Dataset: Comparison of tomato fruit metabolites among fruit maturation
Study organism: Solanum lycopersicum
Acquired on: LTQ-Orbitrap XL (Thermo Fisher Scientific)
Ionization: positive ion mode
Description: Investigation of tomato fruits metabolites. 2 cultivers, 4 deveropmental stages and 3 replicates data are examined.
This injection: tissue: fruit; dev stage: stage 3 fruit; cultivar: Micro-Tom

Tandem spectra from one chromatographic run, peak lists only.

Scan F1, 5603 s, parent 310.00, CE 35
m/z         I(rel) (%)
-----------------------
264.91      58
267.75      49
281.83      100
282.81      78
291.75      67

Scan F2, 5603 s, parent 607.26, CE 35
m/z         I(rel) (%)
-----------------------
606.84      100

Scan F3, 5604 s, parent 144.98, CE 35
m/z         I(rel) (%)
-----------------------
144.45      100

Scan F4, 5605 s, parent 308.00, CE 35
m/z         I(rel) (%)
-----------------------
163.82      14
266.78      100
279.73      68
289.76      30
290.86      24

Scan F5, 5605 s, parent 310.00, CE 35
m/z         I(rel) (%)
-----------------------
265.17      12
267.91      100
281.83      85
282.78      35

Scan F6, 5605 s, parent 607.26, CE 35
m/z         I(rel) (%)
-----------------------
606.87      100

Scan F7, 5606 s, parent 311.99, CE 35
m/z         I(rel) (%)
-----------------------
282.03      100
283.36      21
293.80      19

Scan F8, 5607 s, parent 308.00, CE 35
m/z         I(rel) (%)
-----------------------
266.73      51
279.77      100
280.89      19

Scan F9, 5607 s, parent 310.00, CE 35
m/z         I(rel) (%)
-----------------------
290.72      18
291.92      19
293.03      60
308.10      100

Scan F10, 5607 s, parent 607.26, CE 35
m/z         I(rel) (%)
-----------------------
606.86      100

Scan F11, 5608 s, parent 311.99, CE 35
m/z         I(rel) (%)
-----------------------
285.04      17
291.21      100
294.86      13

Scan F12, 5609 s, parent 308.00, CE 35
m/z         I(rel) (%)
-----------------------
168.85      43
280.84      100
289.85      22
290.91      34
